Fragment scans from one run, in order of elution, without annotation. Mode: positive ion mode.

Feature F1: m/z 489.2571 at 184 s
m/z: 102.055, int: 33; m/z: 120.081, int: 25
m/z: 129.103, int: 28; m/z: 171.114, int: 23
m/z: 195.076, int: 30; m/z: 197.129, int: 63
m/z: 200.138, int: 35; m/z: 201.120, int: 27
m/z: 213.085, int: 41; m/z: 215.140, int: 53
m/z: 216.097, int: 27; m/z: 228.135, int: 46
m/z: 229.119, int: 27; m/z: 231.097, int: 100
m/z: 231.169, int: 44; m/z: 243.134, int: 42
m/z: 259.091, int: 62; m/z: 260.087, int: 23

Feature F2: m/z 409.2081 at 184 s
m/z: 110.071, int: 14; m/z: 119.050, int: 10
m/z: 120.080, int: 41; m/z: 129.102, int: 25
m/z: 136.075, int: 100; m/z: 137.079, int: 16
m/z: 146.060, int: 45; m/z: 155.085, int: 8
m/z: 180.111, int: 7; m/z: 188.070, int: 12
m/z: 191.082, int: 14; m/z: 193.089, int: 10
m/z: 205.097, int: 9; m/z: 233.091, int: 13
m/z: 250.119, int: 32; m/z: 251.106, int: 7
m/z: 251.121, int: 9; m/z: 278.109, int: 8

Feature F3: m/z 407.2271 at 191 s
m/z: 118.086, int: 19; m/z: 120.082, int: 12
m/z: 129.101, int: 9; m/z: 136.075, int: 26
m/z: 146.058, int: 10; m/z: 183.110, int: 10
m/z: 185.101, int: 24; m/z: 187.107, int: 17
m/z: 198.075, int: 12; m/z: 199.107, int: 25
m/z: 215.031, int: 12; m/z: 215.100, int: 10
m/z: 227.101, int: 43; m/z: 239.149, int: 100
m/z: 240.151, int: 14; m/z: 251.100, int: 15
m/z: 256.176, int: 25; m/z: 282.155, int: 11

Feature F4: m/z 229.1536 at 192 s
m/z: 103.054, int: 9; m/z: 116.061, int: 7
m/z: 127.055, int: 7; m/z: 141.029, int: 7
m/z: 142.061, int: 7; m/z: 143.074, int: 11
m/z: 154.065, int: 43; m/z: 155.063, int: 16
m/z: 158.096, int: 11; m/z: 168.080, int: 8
m/z: 169.084, int: 9; m/z: 179.059, int: 7
m/z: 181.075, int: 100; m/z: 182.077, int: 28
m/z: 184.073, int: 7; m/z: 199.087, int: 45
m/z: 200.088, int: 17; m/z: 209.069, int: 7

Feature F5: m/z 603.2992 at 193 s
m/z: 102.053, int: 20; m/z: 143.118, int: 44
m/z: 159.076, int: 56; m/z: 171.111, int: 66
m/z: 183.111, int: 22; m/z: 187.070, int: 100
m/z: 201.122, int: 28; m/z: 228.132, int: 60
m/z: 229.118, int: 57; m/z: 247.125, int: 25
m/z: 259.089, int: 27; m/z: 294.141, int: 19
m/z: 316.112, int: 22; m/z: 329.180, int: 24
m/z: 357.177, int: 25; m/z: 458.219, int: 16
m/z: 486.219, int: 18; m/z: 603.293, int: 27

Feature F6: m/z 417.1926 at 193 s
m/z: 110.071, int: 34; m/z: 112.090, int: 18
m/z: 120.081, int: 100; m/z: 121.083, int: 17
m/z: 129.101, int: 55; m/z: 132.100, int: 36
m/z: 136.076, int: 25; m/z: 143.118, int: 34
m/z: 144.081, int: 28; m/z: 159.113, int: 22
m/z: 162.091, int: 30; m/z: 183.114, int: 16
m/z: 187.140, int: 19; m/z: 195.111, int: 18
m/z: 201.122, int: 18; m/z: 207.112, int: 83
m/z: 208.115, int: 16; m/z: 229.118, int: 23

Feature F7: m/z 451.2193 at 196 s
m/z: 103.055, int: 4; m/z: 118.084, int: 3
m/z: 120.081, int: 100; m/z: 121.084, int: 7
m/z: 141.065, int: 15; m/z: 159.076, int: 12
m/z: 175.087, int: 4; m/z: 187.071, int: 12
m/z: 235.108, int: 19; m/z: 263.102, int: 4
m/z: 265.154, int: 17; m/z: 266.158, int: 3
m/z: 288.133, int: 5

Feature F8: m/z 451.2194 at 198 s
m/z: 103.054, int: 3; m/z: 120.081, int: 100
m/z: 121.084, int: 8; m/z: 141.065, int: 15
m/z: 147.112, int: 3; m/z: 159.076, int: 10
m/z: 187.070, int: 11; m/z: 219.149, int: 3
m/z: 235.107, int: 17; m/z: 263.103, int: 4
m/z: 265.153, int: 15

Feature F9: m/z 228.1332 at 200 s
m/z: 80.969, int: 12; m/z: 91.057, int: 17
m/z: 105.071, int: 19; m/z: 110.072, int: 21
m/z: 120.085, int: 14; m/z: 121.103, int: 18
m/z: 122.100, int: 12; m/z: 130.068, int: 14
m/z: 133.102, int: 24; m/z: 136.079, int: 15
m/z: 154.062, int: 50; m/z: 155.056, int: 13
m/z: 164.066, int: 17; m/z: 180.102, int: 34
m/z: 181.075, int: 100; m/z: 182.075, int: 28
m/z: 199.086, int: 47; m/z: 200.093, int: 13

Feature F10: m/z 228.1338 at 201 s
m/z: 103.055, int: 15; m/z: 108.044, int: 19
m/z: 120.082, int: 15; m/z: 126.054, int: 14
m/z: 130.065, int: 14; m/z: 138.089, int: 12
m/z: 144.077, int: 13; m/z: 150.088, int: 24
m/z: 154.065, int: 45; m/z: 155.069, int: 15
m/z: 156.072, int: 14; m/z: 173.059, int: 13
m/z: 179.059, int: 13; m/z: 180.102, int: 16
m/z: 181.074, int: 100; m/z: 182.078, int: 25
m/z: 199.087, int: 42; m/z: 200.083, int: 14

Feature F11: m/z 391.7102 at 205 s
m/z: 110.073, int: 6; m/z: 119.048, int: 6
m/z: 120.081, int: 20; m/z: 121.086, int: 5
m/z: 128.108, int: 15; m/z: 129.102, int: 33
m/z: 136.076, int: 100; m/z: 137.080, int: 7
m/z: 159.090, int: 8; m/z: 164.110, int: 6
m/z: 166.087, int: 5; m/z: 188.074, int: 5
m/z: 226.155, int: 12; m/z: 235.145, int: 17
m/z: 240.133, int: 8; m/z: 273.123, int: 6
m/z: 277.118, int: 7; m/z: 355.197, int: 6

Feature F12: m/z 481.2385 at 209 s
m/z: 103.053, int: 7; m/z: 120.083, int: 100
m/z: 121.088, int: 10; m/z: 129.103, int: 13
m/z: 136.077, int: 21; m/z: 166.084, int: 8
m/z: 175.093, int: 7; m/z: 175.120, int: 7
m/z: 191.120, int: 9; m/z: 201.127, int: 40
m/z: 217.099, int: 16; m/z: 219.137, int: 14
m/z: 223.109, int: 13; m/z: 229.122, int: 10
m/z: 229.157, int: 18; m/z: 235.111, int: 51
m/z: 263.106, int: 33; m/z: 264.109, int: 9

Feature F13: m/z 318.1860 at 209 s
m/z: 110.072, int: 13; m/z: 118.069, int: 17
m/z: 120.084, int: 31; m/z: 122.061, int: 30
m/z: 129.104, int: 22; m/z: 132.107, int: 11
m/z: 136.078, int: 35; m/z: 144.084, int: 16
m/z: 146.061, int: 56; m/z: 150.058, int: 15
m/z: 157.137, int: 33; m/z: 158.156, int: 23
m/z: 159.094, int: 22; m/z: 164.072, int: 18
m/z: 188.074, int: 100; m/z: 189.077, int: 13
m/z: 205.099, int: 16; m/z: 231.113, int: 12

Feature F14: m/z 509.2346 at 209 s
m/z: 110.074, int: 21; m/z: 120.083, int: 50
m/z: 129.106, int: 27; m/z: 136.077, int: 44
m/z: 166.088, int: 33; m/z: 173.133, int: 17
m/z: 181.063, int: 17; m/z: 187.146, int: 19
m/z: 199.074, int: 32; m/z: 217.086, int: 47
m/z: 227.068, int: 44; m/z: 229.122, int: 21
m/z: 245.079, int: 68; m/z: 246.086, int: 18
m/z: 265.151, int: 20; m/z: 267.124, int: 100
m/z: 281.155, int: 21; m/z: 387.160, int: 35

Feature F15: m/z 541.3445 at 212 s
m/z: 101.073, int: 26; m/z: 132.105, int: 7
m/z: 136.077, int: 7; m/z: 157.136, int: 52
m/z: 158.139, int: 7; m/z: 181.100, int: 12
m/z: 183.150, int: 6; m/z: 185.130, int: 27
m/z: 186.136, int: 5; m/z: 200.141, int: 6
m/z: 209.096, int: 16; m/z: 229.158, int: 100
m/z: 230.163, int: 15; m/z: 242.155, int: 7
m/z: 285.203, int: 5; m/z: 313.194, int: 16
m/z: 339.209, int: 16; m/z: 340.202, int: 6

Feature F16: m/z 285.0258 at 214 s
m/z: 92.051, int: 21; m/z: 108.047, int: 100
m/z: 109.050, int: 5; m/z: 130.018, int: 19
m/z: 132.014, int: 4; m/z: 156.013, int: 88
m/z: 157.019, int: 9; m/z: 158.010, int: 3
m/z: 184.079, int: 3

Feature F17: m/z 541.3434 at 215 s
m/z: 101.073, int: 24; m/z: 120.082, int: 36
m/z: 129.103, int: 27; m/z: 136.078, int: 31
m/z: 137.081, int: 18; m/z: 143.119, int: 31
m/z: 147.082, int: 19; m/z: 157.137, int: 27
m/z: 173.131, int: 21; m/z: 177.103, int: 23
m/z: 185.129, int: 24; m/z: 200.141, int: 28
m/z: 205.101, int: 24; m/z: 215.142, int: 20
m/z: 229.158, int: 100; m/z: 244.134, int: 23
m/z: 313.192, int: 18; m/z: 339.210, int: 20

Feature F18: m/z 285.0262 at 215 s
m/z: 92.052, int: 16; m/z: 108.047, int: 100
m/z: 109.050, int: 6; m/z: 130.019, int: 16
m/z: 132.015, int: 5; m/z: 156.014, int: 87
m/z: 157.017, int: 7; m/z: 158.009, int: 3

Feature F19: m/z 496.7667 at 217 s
m/z: 110.074, int: 70; m/z: 120.083, int: 76
m/z: 136.079, int: 46; m/z: 156.015, int: 27
m/z: 164.077, int: 29; m/z: 187.112, int: 36
m/z: 199.116, int: 27; m/z: 199.183, int: 35
m/z: 201.126, int: 31; m/z: 207.120, int: 43
m/z: 217.095, int: 28; m/z: 223.159, int: 100
m/z: 233.160, int: 29; m/z: 235.115, int: 34
m/z: 237.132, int: 40; m/z: 251.154, int: 33
m/z: 254.163, int: 30; m/z: 488.266, int: 27

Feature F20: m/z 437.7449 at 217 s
m/z: 110.074, int: 32; m/z: 120.083, int: 99
m/z: 129.104, int: 74; m/z: 136.077, int: 44
m/z: 164.075, int: 23; m/z: 169.134, int: 21
m/z: 177.105, int: 25; m/z: 183.116, int: 25
m/z: 183.152, int: 20; m/z: 186.126, int: 52
m/z: 195.116, int: 22; m/z: 215.144, int: 100
m/z: 245.114, int: 29; m/z: 246.116, int: 20
m/z: 312.197, int: 20; m/z: 315.172, int: 20
m/z: 420.229, int: 19; m/z: 421.222, int: 27

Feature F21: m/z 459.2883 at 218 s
m/z: 119.050, int: 32; m/z: 120.082, int: 44
m/z: 129.105, int: 25; m/z: 132.105, int: 20
m/z: 136.078, int: 100; m/z: 143.123, int: 23
m/z: 180.105, int: 33; m/z: 185.170, int: 33
m/z: 187.147, int: 34; m/z: 189.090, int: 23
m/z: 197.129, int: 31; m/z: 201.125, int: 52
m/z: 215.142, int: 94; m/z: 217.086, int: 33
m/z: 229.121, int: 35; m/z: 229.158, int: 83
m/z: 245.190, int: 25; m/z: 265.120, int: 22

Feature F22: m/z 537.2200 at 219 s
m/z: 102.057, int: 40; m/z: 110.071, int: 32
m/z: 120.083, int: 100; m/z: 129.103, int: 56
m/z: 132.104, int: 26; m/z: 136.076, int: 42
m/z: 140.075, int: 38; m/z: 145.066, int: 25
m/z: 159.089, int: 32; m/z: 185.095, int: 30
m/z: 187.064, int: 39; m/z: 203.106, int: 31
m/z: 215.147, int: 27; m/z: 231.099, int: 33
m/z: 242.154, int: 25; m/z: 243.139, int: 37
m/z: 277.125, int: 37; m/z: 310.119, int: 38

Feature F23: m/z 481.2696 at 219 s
m/z: 110.074, int: 15; m/z: 120.083, int: 22
m/z: 129.104, int: 17; m/z: 136.079, int: 18
m/z: 143.122, int: 6; m/z: 156.014, int: 7
m/z: 156.078, int: 8; m/z: 159.079, int: 8
m/z: 166.090, int: 7; m/z: 171.079, int: 8
m/z: 188.071, int: 6; m/z: 201.128, int: 7
m/z: 215.141, int: 10; m/z: 229.123, int: 7
m/z: 232.116, int: 7; m/z: 245.087, int: 6
m/z: 249.159, int: 7; m/z: 481.270, int: 100

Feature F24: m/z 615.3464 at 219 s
m/z: 120.082, int: 24; m/z: 129.104, int: 36
m/z: 136.077, int: 26; m/z: 143.121, int: 21
m/z: 171.117, int: 33; m/z: 173.129, int: 34
m/z: 199.111, int: 100; m/z: 200.141, int: 25
m/z: 201.126, int: 43; m/z: 212.103, int: 26
m/z: 215.143, int: 22; m/z: 226.120, int: 22
m/z: 227.107, int: 73; m/z: 228.113, int: 21
m/z: 229.159, int: 28; m/z: 243.137, int: 23
m/z: 340.194, int: 31; m/z: 457.272, int: 67

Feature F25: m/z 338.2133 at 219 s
m/z: 120.084, int: 8; m/z: 126.093, int: 10
m/z: 136.077, int: 22; m/z: 137.062, int: 4
m/z: 137.086, int: 5; m/z: 151.078, int: 10
m/z: 163.089, int: 23; m/z: 164.073, int: 13
m/z: 166.091, int: 4; m/z: 177.105, int: 4
m/z: 181.100, int: 40; m/z: 181.135, int: 4
m/z: 182.083, int: 7; m/z: 182.101, int: 4
m/z: 194.118, int: 4; m/z: 196.100, int: 100
m/z: 197.085, int: 31; m/z: 198.088, int: 4

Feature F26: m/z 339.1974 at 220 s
m/z: 108.082, int: 4; m/z: 126.093, int: 10
m/z: 134.098, int: 4; m/z: 136.078, int: 25
m/z: 136.114, int: 5; m/z: 137.062, int: 5
m/z: 137.083, int: 4; m/z: 150.094, int: 3
m/z: 151.077, int: 9; m/z: 163.089, int: 19
m/z: 164.073, int: 12; m/z: 165.059, int: 5
m/z: 181.099, int: 29; m/z: 182.084, int: 6
m/z: 194.120, int: 5; m/z: 196.100, int: 100
m/z: 197.084, int: 30

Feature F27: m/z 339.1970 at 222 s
m/z: 120.083, int: 10; m/z: 121.083, int: 5
m/z: 126.093, int: 5; m/z: 135.094, int: 10
m/z: 136.079, int: 10; m/z: 137.063, int: 3
m/z: 163.088, int: 56; m/z: 164.089, int: 7
m/z: 181.100, int: 100; m/z: 182.102, int: 14
m/z: 196.099, int: 39; m/z: 197.084, int: 12
m/z: 239.115, int: 4; m/z: 320.141, int: 3

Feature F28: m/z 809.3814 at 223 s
m/z: 120.083, int: 11; m/z: 199.073, int: 11
m/z: 201.125, int: 13; m/z: 216.100, int: 33
m/z: 226.084, int: 11; m/z: 231.101, int: 21
m/z: 237.126, int: 29; m/z: 244.096, int: 100
m/z: 245.097, int: 11; m/z: 312.159, int: 17
m/z: 343.166, int: 62; m/z: 378.172, int: 10
m/z: 426.204, int: 19; m/z: 427.195, int: 13
m/z: 444.218, int: 28; m/z: 555.249, int: 21
m/z: 573.261, int: 25; m/z: 809.381, int: 20

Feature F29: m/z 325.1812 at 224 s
m/z: 136.078, int: 49; m/z: 137.081, int: 6
m/z: 164.073, int: 100; m/z: 165.076, int: 13
m/z: 182.083, int: 15

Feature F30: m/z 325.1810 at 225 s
m/z: 120.082, int: 4; m/z: 124.078, int: 4
m/z: 136.077, int: 58; m/z: 137.081, int: 4
m/z: 164.073, int: 100; m/z: 165.076, int: 9
m/z: 182.083, int: 14

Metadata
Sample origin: Homo sapiens
Acquired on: maXis
Study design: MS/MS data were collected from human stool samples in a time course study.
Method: maXis instrument, MS/MS
Material: stool
Dataset: Human Stool Study from Human Stool
Tags: Human, Time Course, Stool
Accession: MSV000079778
